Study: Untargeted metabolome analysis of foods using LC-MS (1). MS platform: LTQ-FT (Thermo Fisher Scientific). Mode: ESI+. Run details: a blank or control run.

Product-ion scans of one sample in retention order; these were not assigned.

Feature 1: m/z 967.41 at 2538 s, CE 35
MEDIUM (5-25%): 511.47, 802.41
LARGE (above 25% of base peak): 759.35, 949.22, 518.88

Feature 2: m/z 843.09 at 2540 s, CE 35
LARGE (above 25% of base peak): 649.25

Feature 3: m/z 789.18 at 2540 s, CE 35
MEDIUM (5-25%): 658.40, 767.12
LARGE (above 25% of base peak): 688.40, 787.19, 735.19, 745.65

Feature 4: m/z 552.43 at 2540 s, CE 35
LARGE (above 25% of base peak): 534.55, 238.39

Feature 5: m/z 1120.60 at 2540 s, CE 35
LARGE (above 25% of base peak): 990.31, 1110.10, 1103.39, 351.42

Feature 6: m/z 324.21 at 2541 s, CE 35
SMALL (below 5%): 212.04
LARGE (above 25% of base peak): 268.13

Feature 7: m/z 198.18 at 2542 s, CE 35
SMALL (below 5%): 95.92, 66.67, 144.16, 110.13, 85.17
MEDIUM (5-25%): 135.25, 114.08, 125.02, 170.08, 128.12, 157.05, 156.28, 95.00, 109.14, 69.05, 93.02, 171.04, 154.17, 81.07, 83.84, 141.97, 163.42, 88.01, 79.04, 110.95, 124.08, 91.06
LARGE (above 25% of base peak): 82.94, 96.86, 180.02, 121.10, 85.94, 99.81, 106.98

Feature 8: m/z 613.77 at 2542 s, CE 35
MEDIUM (5-25%): 311.12
LARGE (above 25% of base peak): 577.99, 459.19, 455.34

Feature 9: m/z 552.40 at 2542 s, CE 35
MEDIUM (5-25%): 465.96, 495.12, 456.15, 299.47, 507.35, 493.21, 434.07
LARGE (above 25% of base peak): 544.67, 534.35, 521.64, 263.16, 535.09, 552.63, 506.31, 312.23

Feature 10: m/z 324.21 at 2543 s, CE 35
SMALL (below 5%): 212.05
LARGE (above 25% of base peak): 268.22

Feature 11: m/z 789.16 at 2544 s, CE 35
LARGE (above 25% of base peak): 778.75, 771.99, 786.94, 744.79

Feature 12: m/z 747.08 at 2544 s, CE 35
LARGE (above 25% of base peak): 571.21, 247.61, 383.50

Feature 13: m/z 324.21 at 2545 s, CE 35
SMALL (below 5%): 212.19
LARGE (above 25% of base peak): 268.15

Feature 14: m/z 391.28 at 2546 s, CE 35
MEDIUM (5-25%): 166.88
LARGE (above 25% of base peak): 279.97, 148.95, 261.54, 259.93, 260.71, 375.15

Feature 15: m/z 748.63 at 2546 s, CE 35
LARGE (above 25% of base peak): 701.94

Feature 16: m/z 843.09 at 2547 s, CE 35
MEDIUM (5-25%): 404.61
LARGE (above 25% of base peak): 770.88

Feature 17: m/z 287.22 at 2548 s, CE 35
SMALL (below 5%): 225.02, 191.11, 250.35, 251.26, 135.02, 226.19, 258.88, 124.92, 129.20, 246.91, 203.38, 213.01, 158.88, 227.30
MEDIUM (5-25%): 245.90, 241.04, 175.23, 199.13, 162.73, 223.10, 186.80, 207.12, 185.03, 244.08
LARGE (above 25% of base peak): 269.22

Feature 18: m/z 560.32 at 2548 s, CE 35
MEDIUM (5-25%): 533.08
LARGE (above 25% of base peak): 378.29, 398.20

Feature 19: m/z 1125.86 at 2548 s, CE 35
MEDIUM (5-25%): 401.80, 648.46, 913.00
LARGE (above 25% of base peak): 318.32, 423.94

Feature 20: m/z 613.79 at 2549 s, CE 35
LARGE (above 25% of base peak): 407.36, 595.78, 596.50, 553.36

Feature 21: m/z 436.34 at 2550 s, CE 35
SMALL (below 5%): 393.07, 331.04, 368.98, 270.06, 326.38, 315.29, 391.86, 260.66, 354.96, 183.14
MEDIUM (5-25%): 418.64, 323.65, 167.09, 426.85, 259.97, 337.32
LARGE (above 25% of base peak): 391.03

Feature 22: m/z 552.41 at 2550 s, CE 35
MEDIUM (5-25%): 325.60, 329.85, 362.09, 348.43, 267.52
LARGE (above 25% of base peak): 513.11, 534.00, 535.35, 507.46, 496.82, 432.00, 509.18, 451.00, 166.03, 529.62, 475.47, 351.12

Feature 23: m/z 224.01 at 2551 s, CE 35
SMALL (below 5%): 121.06, 189.25, 208.11
MEDIUM (5-25%): 200.81, 139.75, 208.94, 176.92, 192.96, 179.01, 165.20
LARGE (above 25% of base peak): 182.90, 207.04, 210.72

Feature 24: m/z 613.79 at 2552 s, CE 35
MEDIUM (5-25%): 567.68, 575.23
LARGE (above 25% of base peak): 595.05, 573.01

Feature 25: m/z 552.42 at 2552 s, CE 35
MEDIUM (5-25%): 505.99
LARGE (above 25% of base peak): 533.90, 481.45, 507.31

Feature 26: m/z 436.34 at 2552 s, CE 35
SMALL (below 5%): 393.34, 366.35, 377.05, 408.13, 220.69, 321.18, 401.09
MEDIUM (5-25%): 419.11, 418.29, 250.22, 390.54, 412.98, 362.55, 346.33
LARGE (above 25% of base peak): 391.17

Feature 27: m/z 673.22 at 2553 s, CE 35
MEDIUM (5-25%): 325.49, 654.80
LARGE (above 25% of base peak): 232.82, 597.44, 673.08, 501.17, 655.92

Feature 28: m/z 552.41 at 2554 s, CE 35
MEDIUM (5-25%): 195.14, 284.60, 315.20
LARGE (above 25% of base peak): 506.03, 516.35

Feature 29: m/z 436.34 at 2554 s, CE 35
SMALL (below 5%): 395.02, 408.48, 417.93, 389.83, 398.11, 339.28, 360.08, 233.98, 280.10
MEDIUM (5-25%): 419.02
LARGE (above 25% of base peak): 391.07

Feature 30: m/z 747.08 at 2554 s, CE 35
MEDIUM (5-25%): 538.63, 527.07, 705.74
LARGE (above 25% of base peak): 729.26, 604.93, 682.74, 702.65, 404.30, 737.64

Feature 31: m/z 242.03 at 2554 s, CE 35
MEDIUM (5-25%): 209.92, 199.71, 223.18
LARGE (above 25% of base peak): 200.88

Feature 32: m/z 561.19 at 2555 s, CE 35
MEDIUM (5-25%): 519.16, 498.00, 429.12, 341.27
LARGE (above 25% of base peak): 543.09, 235.30, 544.38

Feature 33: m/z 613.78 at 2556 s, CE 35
SMALL (below 5%): 272.44
MEDIUM (5-25%): 604.21, 568.34, 550.55, 570.48
LARGE (above 25% of base peak): 565.56

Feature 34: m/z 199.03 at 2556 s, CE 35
MEDIUM (5-25%): 93.05, 109.11, 99.95, 153.03, 106.90, 128.95, 67.06, 142.03, 124.42, 125.08, 83.95, 135.16, 84.84, 78.92, 86.02, 136.95, 98.13, 112.04, 182.30, 113.95, 139.04, 71.01, 71.91, 157.04, 114.97, 163.92, 141.06
LARGE (above 25% of base peak): 157.97, 181.06, 82.95, 97.02, 110.94, 121.07, 95.01, 163.00, 80.99

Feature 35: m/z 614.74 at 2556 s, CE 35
MEDIUM (5-25%): 305.69, 572.02, 595.74
LARGE (above 25% of base peak): 568.19, 323.38, 549.73, 570.53, 539.48, 593.54, 577.28

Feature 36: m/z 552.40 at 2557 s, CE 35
MEDIUM (5-25%): 524.05, 385.16, 466.95
LARGE (above 25% of base peak): 507.39, 492.90, 533.08, 517.98, 510.69, 177.09, 515.87, 506.27, 528.84, 462.04, 498.49, 534.33

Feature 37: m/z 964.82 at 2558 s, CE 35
MEDIUM (5-25%): 730.96
LARGE (above 25% of base peak): 821.81, 951.51, 928.54, 946.28, 574.66, 553.17

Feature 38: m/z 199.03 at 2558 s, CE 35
SMALL (below 5%): 122.96, 85.02, 180.05, 98.82, 116.89, 70.95
MEDIUM (5-25%): 113.95, 109.99, 114.98, 140.15, 121.99, 80.84, 85.98, 142.29, 95.08, 58.98, 125.00, 93.18, 98.05, 68.81, 124.14, 104.78, 131.00, 135.28, 129.83, 84.21
LARGE (above 25% of base peak): 158.03, 181.05, 82.99, 110.76, 121.10, 96.96, 128.13

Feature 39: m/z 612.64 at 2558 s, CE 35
MEDIUM (5-25%): 255.34
LARGE (above 25% of base peak): 594.76, 533.12, 576.91, 511.31

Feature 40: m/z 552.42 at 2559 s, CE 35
MEDIUM (5-25%): 314.46, 439.36, 513.86, 516.29, 510.64
LARGE (above 25% of base peak): 535.12, 527.51, 530.31, 492.84, 533.99
